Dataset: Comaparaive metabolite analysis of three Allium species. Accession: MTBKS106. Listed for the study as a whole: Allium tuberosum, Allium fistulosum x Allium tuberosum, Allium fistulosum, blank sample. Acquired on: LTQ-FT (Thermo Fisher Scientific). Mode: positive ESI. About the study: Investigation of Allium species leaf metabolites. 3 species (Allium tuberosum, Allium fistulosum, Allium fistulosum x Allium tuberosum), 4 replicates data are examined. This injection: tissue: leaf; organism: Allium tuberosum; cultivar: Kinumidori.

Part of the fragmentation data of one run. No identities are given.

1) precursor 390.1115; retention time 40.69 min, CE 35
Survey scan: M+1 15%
strong (>30%): 307.9726 361.7877 371.2795 372.1677 374.8924 375.9928
medium (5-30%): 137.1146 165.1500 322.0653 349.0907

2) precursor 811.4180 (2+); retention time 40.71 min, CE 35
strong (>30%): 680.6158 736.6104
medium (5-30%): 666.1070 679.8445 722.6776 737.4904 788.1114 801.9207 1164.5836 1165.5743

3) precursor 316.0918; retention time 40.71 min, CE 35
strong (>30%): 250.1454 261.0008 272.1914 285.0791 288.1317 295.6791 297.6847 306.3560
medium (5-30%): 269.7095 274.7409

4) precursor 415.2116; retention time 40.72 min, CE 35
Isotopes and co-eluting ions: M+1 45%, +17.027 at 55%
strong (>30%): 119.0873 295.1148
medium (5-30%): 127.0876 133.1067 247.0511 277.1132 368.9021 396.2628 397.2635 406.9220

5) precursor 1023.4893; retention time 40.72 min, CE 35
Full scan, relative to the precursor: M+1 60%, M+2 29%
strong (>30%): 585.3807 666.6940 756.3124 779.1901 799.2357 830.0409 858.0957 890.9307 891.7966
medium (5-30%): 683.9191

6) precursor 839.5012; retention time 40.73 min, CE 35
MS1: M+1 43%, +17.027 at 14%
strong (>30%): 613.4708
medium (5-30%): 521.4006 595.4385 821.4732
weak (<5%): 539.5817 803.2780 810.5883 811.2455

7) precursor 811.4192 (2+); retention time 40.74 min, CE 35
strong (>30%): 680.1023 736.3900 737.0253
medium (5-30%): 666.5284 681.0513 722.7061 788.0698 793.5958 1164.4606 1165.5907

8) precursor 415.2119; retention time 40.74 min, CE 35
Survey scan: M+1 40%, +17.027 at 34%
strong (>30%): 119.0957 295.2206
medium (5-30%): 127.1043 133.1183 247.1305 277.1962 279.2036 368.9500 397.2248
weak (<5%): 259.1308

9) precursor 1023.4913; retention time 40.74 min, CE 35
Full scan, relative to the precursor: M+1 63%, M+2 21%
strong (>30%): 861.4250 890.0660 891.0413 891.9674 1005.1383 1012.3616
medium (5-30%): 681.4443 767.3250 779.1575 791.1418

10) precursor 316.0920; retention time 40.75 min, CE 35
strong (>30%): 261.0803 273.1406 298.3030
medium (5-30%): 231.0589 274.2372 279.8644 285.9177 287.8824 294.2296 308.2549

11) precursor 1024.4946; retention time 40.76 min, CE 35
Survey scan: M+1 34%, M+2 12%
strong (>30%): 667.8861 802.9744 875.6479
medium (5-30%): 503.8858 583.6130 699.1033 797.9780 832.7098 878.0261 896.1266

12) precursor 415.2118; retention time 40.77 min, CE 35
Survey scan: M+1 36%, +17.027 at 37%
strong (>30%): 119.0869 295.1515
medium (5-30%): 127.1547 151.1752 247.0893 259.0721 277.0809 279.1536 368.9270 397.3339

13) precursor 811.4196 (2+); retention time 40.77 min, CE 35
strong (>30%): 736.5682
medium (5-30%): 666.0720 679.9201 680.5370 722.6341 737.4865 787.8657 788.6448 1164.5896 1165.5280

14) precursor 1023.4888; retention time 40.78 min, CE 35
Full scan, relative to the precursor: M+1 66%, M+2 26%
strong (>30%): 578.4257 648.3618 667.1613 765.6868 779.0400 890.1703 891.3823 964.8125 1005.0769 1005.8689

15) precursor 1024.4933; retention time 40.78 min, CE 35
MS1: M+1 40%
strong (>30%): 587.8067 666.9589 801.7178 825.2393 848.3215 862.8376 891.0331 910.0349 989.0137 996.6589

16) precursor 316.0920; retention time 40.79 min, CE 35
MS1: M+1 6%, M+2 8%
strong (>30%): 261.0027 271.2680 297.2776 298.0869
medium (5-30%): 250.1158 255.1991 273.2712 278.9524 295.8595 306.9859

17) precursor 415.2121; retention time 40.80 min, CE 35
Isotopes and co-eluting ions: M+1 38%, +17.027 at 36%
strong (>30%): 119.1140 295.0786
medium (5-30%): 127.1274 133.0882 247.0838 259.0739 277.0739 279.1839 368.7658 397.2491

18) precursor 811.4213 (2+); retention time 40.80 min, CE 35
strong (>30%): 680.0910 736.5901
medium (5-30%): 681.0104 722.6064 737.4873 788.1257 793.1956 1065.5348 1164.5405 1165.5964

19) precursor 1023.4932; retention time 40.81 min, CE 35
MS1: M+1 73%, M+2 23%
strong (>30%): 681.3304 771.0156 778.0371 778.7028 832.7271 835.1185 891.1962 958.3165 1006.6171
medium (5-30%): 667.1829

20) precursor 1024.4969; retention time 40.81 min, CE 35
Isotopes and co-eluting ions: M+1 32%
strong (>30%): 624.5201 679.2104 681.3324 842.5870 968.4856 977.1393 977.8373 988.7249 1002.8844 1006.1790

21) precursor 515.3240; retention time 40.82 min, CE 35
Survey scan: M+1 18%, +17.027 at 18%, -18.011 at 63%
strong (>30%): 469.0991
medium (5-30%): 501.1144
weak (<5%): 381.0634 486.1486

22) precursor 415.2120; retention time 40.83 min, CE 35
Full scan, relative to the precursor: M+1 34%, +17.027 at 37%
strong (>30%): 119.0886 295.0403
medium (5-30%): 127.1356 133.0720 151.1647 247.0351 277.0966 279.1365 397.2798
weak (<5%): 117.0975

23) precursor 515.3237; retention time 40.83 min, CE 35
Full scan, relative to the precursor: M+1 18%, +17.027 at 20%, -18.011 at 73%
strong (>30%): 469.0999
weak (<5%): 381.1461 501.0289

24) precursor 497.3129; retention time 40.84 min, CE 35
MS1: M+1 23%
strong (>30%): 335.2183
medium (5-30%): 243.2941 315.2681 333.3148 351.3541 369.3209 387.3565 443.3108 461.3164 479.3307

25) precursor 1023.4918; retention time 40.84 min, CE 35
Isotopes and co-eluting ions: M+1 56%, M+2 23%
strong (>30%): 742.0078 779.1506 811.4233 864.6149 883.6066 890.9741 892.0022 974.9623
medium (5-30%): 810.0795 1006.2108

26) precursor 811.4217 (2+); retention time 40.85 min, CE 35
strong (>30%): 680.5148 736.5850
medium (5-30%): 666.1041 679.8002 722.7025 737.4996 788.1728 1164.5648 1165.5601 1221.5909

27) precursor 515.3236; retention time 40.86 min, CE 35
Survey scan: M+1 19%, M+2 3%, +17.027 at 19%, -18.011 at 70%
strong (>30%): 469.1145
weak (<5%): 424.9207 486.5757 500.0933 501.0988

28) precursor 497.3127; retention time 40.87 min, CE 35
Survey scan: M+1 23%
strong (>30%): 335.2725 479.2389
medium (5-30%): 243.2070 303.3328 317.3569 333.2354 351.2617 369.3060 443.3047 461.3325

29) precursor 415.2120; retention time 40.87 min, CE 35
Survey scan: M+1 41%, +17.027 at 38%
strong (>30%): 119.1266 295.1213
medium (5-30%): 127.1098 133.1399 246.9993 259.1153 277.0624 279.1350 368.8981 397.2633

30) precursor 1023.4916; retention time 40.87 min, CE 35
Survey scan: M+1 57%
strong (>30%): 574.6097 890.0503 891.0177
medium (5-30%): 475.2101 527.1873 659.2476 713.0852 763.2529 923.2927 982.0874

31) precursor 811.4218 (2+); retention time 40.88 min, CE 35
strong (>30%): 680.1021 736.3786 737.0814
medium (5-30%): 681.0319 722.5847 788.1114 1065.5244 1164.5240 1165.5378 1221.6039

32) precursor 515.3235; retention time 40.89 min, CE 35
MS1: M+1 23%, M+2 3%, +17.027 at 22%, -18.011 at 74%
strong (>30%): 469.2225
medium (5-30%): 424.9559 497.2973 500.0365 501.1357
weak (<5%): 380.9366

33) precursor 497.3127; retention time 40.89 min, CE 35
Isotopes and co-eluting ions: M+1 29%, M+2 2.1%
strong (>30%): 335.2062 479.3430
medium (5-30%): 261.2654 315.3745 317.3109 333.3393 351.3648 369.3199 443.3602 461.3459

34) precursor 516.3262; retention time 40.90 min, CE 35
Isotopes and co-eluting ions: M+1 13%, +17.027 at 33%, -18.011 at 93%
strong (>30%): 500.9962
medium (5-30%): 469.9725 500.1558
weak (<5%): 279.0856 295.0067

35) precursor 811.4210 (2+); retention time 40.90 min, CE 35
strong (>30%): 680.1228 736.6045
medium (5-30%): 666.6112 681.0158 722.6050 737.5513 787.8799 788.5817 1164.5626 1165.5582

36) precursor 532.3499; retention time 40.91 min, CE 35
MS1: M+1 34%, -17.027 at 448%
strong (>30%): 308.2224 353.3074 378.2861 398.1512 469.1007 496.7529 513.9703 515.3272
medium (5-30%): 497.3730 516.2064

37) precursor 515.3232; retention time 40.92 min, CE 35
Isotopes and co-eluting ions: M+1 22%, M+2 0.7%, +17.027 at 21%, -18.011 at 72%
strong (>30%): 469.0649
medium (5-30%): 424.9252 497.1721 498.9057 499.9789 501.0173
weak (<5%): 261.2453 276.9882 293.0953 479.2662

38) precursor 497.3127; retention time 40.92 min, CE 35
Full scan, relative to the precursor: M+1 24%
strong (>30%): 335.3248 443.3412 479.4304
medium (5-30%): 243.1915 261.2667 333.3402 351.2864 369.2663 387.3248 461.2869

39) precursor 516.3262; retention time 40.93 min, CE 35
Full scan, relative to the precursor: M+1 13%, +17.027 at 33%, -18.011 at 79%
strong (>30%): 500.9659
medium (5-30%): 470.0596
weak (<5%): 295.0690 498.2615 499.5202

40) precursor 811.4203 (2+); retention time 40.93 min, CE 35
strong (>30%): 680.0928 736.6059
medium (5-30%): 666.0573 681.0412 722.6438 737.5240 788.0943 1065.5652 1164.5159 1165.5139

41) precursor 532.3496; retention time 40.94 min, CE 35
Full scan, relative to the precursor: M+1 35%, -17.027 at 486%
strong (>30%): 353.2904 497.2162
medium (5-30%): 243.2061 261.2549 335.2726 469.1219 500.1346 513.8862 514.5753 516.2984

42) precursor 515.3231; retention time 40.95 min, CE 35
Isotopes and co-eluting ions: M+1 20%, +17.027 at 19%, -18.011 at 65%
strong (>30%): 424.8508 469.0952 500.0191 501.1803
medium (5-30%): 353.2593 367.0559 425.9409 497.1815 498.1012 499.0613

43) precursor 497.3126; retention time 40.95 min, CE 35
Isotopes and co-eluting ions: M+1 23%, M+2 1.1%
strong (>30%): 335.2774 443.3379
medium (5-30%): 261.2779 303.2966 333.2902 351.2996 369.2187 387.3787 461.3381 479.2973

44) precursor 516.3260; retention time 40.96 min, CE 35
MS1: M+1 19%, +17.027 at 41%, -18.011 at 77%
strong (>30%): 501.0246
medium (5-30%): 500.3690
weak (<5%): 295.0460 425.8762 470.1304 499.4137

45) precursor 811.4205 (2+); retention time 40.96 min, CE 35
strong (>30%): 680.0613 736.2827 737.0193
medium (5-30%): 666.5189 680.9796 722.6212 787.8465 788.5894 1164.4602 1165.5679

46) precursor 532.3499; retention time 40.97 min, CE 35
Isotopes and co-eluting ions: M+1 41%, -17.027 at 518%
strong (>30%): 277.2801 353.1908 378.3776 411.1633 471.9119 497.2604 504.3555 514.6096 515.7681
medium (5-30%): 469.1154

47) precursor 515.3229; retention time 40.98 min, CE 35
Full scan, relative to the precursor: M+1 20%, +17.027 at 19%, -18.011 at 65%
strong (>30%): 424.9642 469.1491 497.1432 499.0963 499.9136 501.1042
medium (5-30%): 261.0487 292.9806 461.2483 498.2239

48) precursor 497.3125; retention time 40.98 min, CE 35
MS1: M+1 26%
strong (>30%): 335.3356 479.2294
medium (5-30%): 159.1531 261.2305 303.3745 333.2549 351.3977 369.3787 443.3209 461.3980

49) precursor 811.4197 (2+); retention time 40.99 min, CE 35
strong (>30%): 736.6061
medium (5-30%): 666.0628 679.8059 680.5092 737.5150 787.8527 788.5877 1164.5668 1165.5522 1221.6130

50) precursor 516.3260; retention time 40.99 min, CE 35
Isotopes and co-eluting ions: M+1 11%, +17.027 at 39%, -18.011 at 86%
strong (>30%): 500.9992
weak (<5%): 425.9186 498.3815

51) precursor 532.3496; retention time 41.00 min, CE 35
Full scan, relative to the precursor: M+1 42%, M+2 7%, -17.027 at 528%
strong (>30%): 353.2092 497.2153 514.4151
medium (5-30%): 229.0923 243.0344 373.2336 469.1370 472.9615 510.4927 516.0524

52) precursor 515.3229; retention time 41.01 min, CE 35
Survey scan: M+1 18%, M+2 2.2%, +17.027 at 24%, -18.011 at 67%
strong (>30%): 469.0521 500.1711 501.1144
medium (5-30%): 293.1827 424.8909 426.0115 497.1965 499.1263
weak (<5%): 461.4283 498.2467

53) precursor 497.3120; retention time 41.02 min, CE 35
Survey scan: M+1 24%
strong (>30%): 335.2628
medium (5-30%): 243.2723 261.3178 303.2549 317.3627 351.3124 369.3269 443.3003 461.3167 479.1556

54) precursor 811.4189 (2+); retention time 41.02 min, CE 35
strong (>30%): 680.1257 736.5869
medium (5-30%): 666.0582 681.1014 722.6486 737.5028 788.1165 1065.4611 1164.5760 1165.5471

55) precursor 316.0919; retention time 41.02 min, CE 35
strong (>30%): 255.2744 260.9192 264.9143 286.3548 298.3095
medium (5-30%): 213.0555 217.0957 273.2766 300.9925 308.6747

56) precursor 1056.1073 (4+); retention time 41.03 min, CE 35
strong (>30%): 409.2958 593.3748 852.9757 1005.0792 1019.2654 1142.1011 1154.9489 1247.7911 1271.4028 1272.1990

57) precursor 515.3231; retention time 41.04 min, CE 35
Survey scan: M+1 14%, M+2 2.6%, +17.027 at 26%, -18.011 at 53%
strong (>30%): 500.9796
medium (5-30%): 424.9194 426.0051 469.0643 497.0860 500.0071
weak (<5%): 499.0098

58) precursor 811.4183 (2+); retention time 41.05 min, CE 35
strong (>30%): 679.8273 680.5026 736.3438 736.9459
medium (5-30%): 666.0707 722.6035 737.5470 787.8845 788.5468 1164.5381

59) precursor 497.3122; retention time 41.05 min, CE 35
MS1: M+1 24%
strong (>30%): 335.2644 443.3455
medium (5-30%): 261.1901 327.1742 333.3687 351.2889 369.2459 387.2603 461.2879 479.3766

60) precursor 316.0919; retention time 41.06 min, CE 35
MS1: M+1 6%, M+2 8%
strong (>30%): 260.8493 278.8221 288.0823 298.2491 308.7625
medium (5-30%): 202.1250 255.2265 259.1553 274.7716 302.2013

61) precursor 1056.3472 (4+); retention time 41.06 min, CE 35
strong (>30%): 688.7313 837.0082 854.0554 1026.2915 1039.0265 1148.7157 1272.2534 1313.3510 1426.1730 1604.4427

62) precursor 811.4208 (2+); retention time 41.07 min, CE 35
strong (>30%): 680.0965 736.6161
medium (5-30%): 666.5167 681.0449 722.6119 737.5455 788.1140 1065.5249 1164.5311 1165.5735

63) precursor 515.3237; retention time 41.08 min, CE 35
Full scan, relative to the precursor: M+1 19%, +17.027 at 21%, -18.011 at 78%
strong (>30%): 501.0515
medium (5-30%): 424.9238 425.9821 469.1554 497.2128 499.0089 500.0065

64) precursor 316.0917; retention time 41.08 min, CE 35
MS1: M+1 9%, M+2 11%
strong (>30%): 260.9808 273.2468 287.0862 288.2751 290.1796
medium (5-30%): 242.1585 248.0821 274.1438 274.9292 301.2984

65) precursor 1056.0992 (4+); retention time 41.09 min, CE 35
strong (>30%): 891.3737 918.9924 1271.9857
medium (5-30%): 852.8949 909.5747 981.4050 1024.3910 1025.2910 1215.3453 1312.0931

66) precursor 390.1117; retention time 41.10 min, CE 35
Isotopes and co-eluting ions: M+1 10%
strong (>30%): 308.0727 372.2783
medium (5-30%): 137.0615 165.0388 322.0080 340.6508 344.2212 346.1216 371.2459 380.9074

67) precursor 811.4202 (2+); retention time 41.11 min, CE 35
strong (>30%): 680.0733 736.6270
medium (5-30%): 665.9901 681.0315 737.5487 787.8578 788.6595 1065.4902 1164.5842 1165.5652

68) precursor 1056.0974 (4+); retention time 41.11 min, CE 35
strong (>30%): 918.3187 919.2667 1239.0771 1272.0820 1301.0515
medium (5-30%): 840.9060 1193.9076 1312.6317 1344.2291 1583.6509

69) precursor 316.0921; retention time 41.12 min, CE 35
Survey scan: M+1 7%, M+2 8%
strong (>30%): 261.0248 269.7769 273.1247 288.1048 297.0764 298.1085
medium (5-30%): 207.1711 250.2510 284.2490 294.1186

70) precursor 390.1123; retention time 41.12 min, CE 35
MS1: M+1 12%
strong (>30%): 308.0103 371.3540 374.9321 375.9060
medium (5-30%): 322.0666 344.3569 347.1258 348.2476 361.1042 372.4384

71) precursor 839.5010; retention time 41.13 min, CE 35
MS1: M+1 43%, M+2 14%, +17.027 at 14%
strong (>30%): 613.4453
medium (5-30%): 521.4605 595.4216 811.0272 821.5484
weak (<5%): 539.4372 559.4441 803.5453

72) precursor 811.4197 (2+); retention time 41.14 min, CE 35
strong (>30%): 680.1039 736.6073
medium (5-30%): 666.0999 681.1155 723.1426 737.4849 788.1005 1065.4830 1164.5312 1165.5524

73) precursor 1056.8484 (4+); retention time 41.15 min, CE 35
strong (>30%): 918.4861 1272.2688
medium (5-30%): 409.2083 852.9545 854.6975 1193.8063 1194.8135 1238.7448 1301.1008 1312.6012

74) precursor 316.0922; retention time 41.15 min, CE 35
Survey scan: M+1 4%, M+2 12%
strong (>30%): 259.2292 260.9044 272.9599 297.1619 298.2400
medium (5-30%): 197.1826 275.1174 287.2184 293.9731 308.1976

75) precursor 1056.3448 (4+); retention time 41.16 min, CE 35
strong (>30%): 540.5314 685.2731 778.3210 829.4333 869.4396 890.4410 919.3947 991.5457 1207.5967 1441.3247

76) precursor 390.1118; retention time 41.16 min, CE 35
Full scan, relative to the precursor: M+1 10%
strong (>30%): 165.0998 308.0018 372.3064 375.0854
medium (5-30%): 164.0961 334.0895 343.6713 354.2430 362.1540 371.1779

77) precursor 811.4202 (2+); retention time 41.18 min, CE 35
strong (>30%): 680.0704 736.6035
medium (5-30%): 665.8215 681.0040 722.6976 737.5760 787.8336 788.4605 1164.5713 1165.5632

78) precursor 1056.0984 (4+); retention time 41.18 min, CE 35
strong (>30%): 918.3236 1193.9248 1271.7332 1272.4127 1301.4329
medium (5-30%): 854.4552 919.1144 1191.9160 1239.4651 1259.2330

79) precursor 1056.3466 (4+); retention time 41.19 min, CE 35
strong (>30%): 739.1239 746.9415 758.2161 812.3965 906.0089 1023.6851 1037.4128 1156.5520 1339.3011 1848.2242

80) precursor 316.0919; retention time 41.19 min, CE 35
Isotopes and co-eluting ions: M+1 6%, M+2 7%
strong (>30%): 250.1793 260.9927 273.2790 274.9628 283.1296 298.1021 306.9933
medium (5-30%): 218.1975 262.8988 288.1320

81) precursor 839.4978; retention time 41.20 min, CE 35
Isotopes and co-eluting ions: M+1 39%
strong (>30%): 613.5364
medium (5-30%): 521.4448 595.5356 810.6689 811.5415 821.4129
weak (<5%): 539.4685 559.0803 803.3873

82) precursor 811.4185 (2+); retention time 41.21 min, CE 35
strong (>30%): 680.0768 736.6281
medium (5-30%): 666.4677 680.9788 722.6457 737.5831 788.1343 801.7019 1164.5448 1165.6119

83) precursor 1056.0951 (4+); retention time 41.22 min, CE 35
strong (>30%): 1239.1501 1272.2457 1344.1022
medium (5-30%): 779.3118 849.5376 918.3918 931.7839 1194.5499 1350.3250 1979.9998

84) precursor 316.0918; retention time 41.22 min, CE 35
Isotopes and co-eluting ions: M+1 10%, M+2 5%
strong (>30%): 261.1355 273.1947 274.8296 279.1255 288.0452 307.7995
medium (5-30%): 146.8380 255.0784 257.7671 287.3021

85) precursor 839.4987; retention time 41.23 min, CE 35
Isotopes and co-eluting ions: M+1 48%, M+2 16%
strong (>30%): 613.4772
medium (5-30%): 559.1064 595.5546 810.7156 811.5656 821.4677
weak (<5%): 521.5237 539.4990 803.3826

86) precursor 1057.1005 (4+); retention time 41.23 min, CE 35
strong (>30%): 918.7462 1272.4800
medium (5-30%): 409.1992 919.5535 1193.9010 1194.5786 1215.8665 1239.4044 1259.7737 1301.4181

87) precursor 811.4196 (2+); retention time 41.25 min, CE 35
strong (>30%): 680.0942 736.3671 737.0538
medium (5-30%): 666.0474 681.0286 722.6013 787.8202 788.5479 1164.6150 1165.5840

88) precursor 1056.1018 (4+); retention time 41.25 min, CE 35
strong (>30%): 409.2321 919.2904 937.5425 950.8877 979.3643 1207.6130 1238.4668 1239.2544 1312.0602 1683.1296

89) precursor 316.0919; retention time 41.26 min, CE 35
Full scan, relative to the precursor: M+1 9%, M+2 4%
strong (>30%): 260.9849 273.1057 274.2532 288.2909 297.3441
medium (5-30%): 121.0566 203.8558 293.1536 298.0530 303.8208

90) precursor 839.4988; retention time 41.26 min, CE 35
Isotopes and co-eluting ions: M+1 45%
strong (>30%): 613.4472
medium (5-30%): 521.5353 595.4783 810.7149 811.5464 821.4072
weak (<5%): 539.4780

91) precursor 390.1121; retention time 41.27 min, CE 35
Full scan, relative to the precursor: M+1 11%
strong (>30%): 308.0506 371.3438 380.7429
medium (5-30%): 164.0389 322.0192 344.1421 349.0366 373.9899 375.1101 376.0491

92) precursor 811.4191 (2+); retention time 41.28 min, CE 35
strong (>30%): 680.1049 736.6323
medium (5-30%): 666.0642 681.0116 722.6292 737.5546 788.1624 793.2492 1164.5322 1165.5701

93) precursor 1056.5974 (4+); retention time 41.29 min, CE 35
strong (>30%): 733.2216 854.4675 898.7845 919.1760 988.0397 1151.6123 1157.3665 1275.4631 1523.7769 1979.8004

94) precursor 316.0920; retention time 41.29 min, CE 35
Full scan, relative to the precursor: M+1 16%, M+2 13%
strong (>30%): 261.0727 272.8289 274.8125 288.0136
medium (5-30%): 242.0888 271.2197 280.2572 292.6810 298.1310 302.1481

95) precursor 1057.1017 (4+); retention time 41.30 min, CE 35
strong (>30%): 919.0092 1239.4810 1272.4376
medium (5-30%): 409.3184 508.2968 853.2448 1194.2603 1194.9254 1215.7860 1301.5045

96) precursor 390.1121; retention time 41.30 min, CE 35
strong (>30%): 164.0711 308.0376
medium (5-30%): 164.9636 228.2089 334.9974 349.2498 372.1537 373.3863 374.9380 380.4153

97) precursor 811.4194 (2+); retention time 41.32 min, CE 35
strong (>30%): 680.1122 736.5960
medium (5-30%): 666.0415 722.3267 723.0793 737.5078 788.1400 793.2935 1164.5977 1165.6086

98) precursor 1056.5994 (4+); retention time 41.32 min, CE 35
strong (>30%): 905.6096 1036.0533 1037.4231 1087.2052 1095.2104 1165.7019 1175.7241 1194.2391 1271.8330
medium (5-30%): 918.0928

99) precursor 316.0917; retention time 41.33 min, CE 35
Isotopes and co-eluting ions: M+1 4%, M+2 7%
strong (>30%): 260.7355 273.1133 278.9371 288.0978 297.1805 298.0753
medium (5-30%): 258.9990 262.1027 270.2697 283.2976

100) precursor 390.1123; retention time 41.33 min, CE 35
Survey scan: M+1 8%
strong (>30%): 308.0262
medium (5-30%): 164.0647 165.1030 228.1397 250.2427 344.2874 349.1342 372.4389 375.1525 376.0076
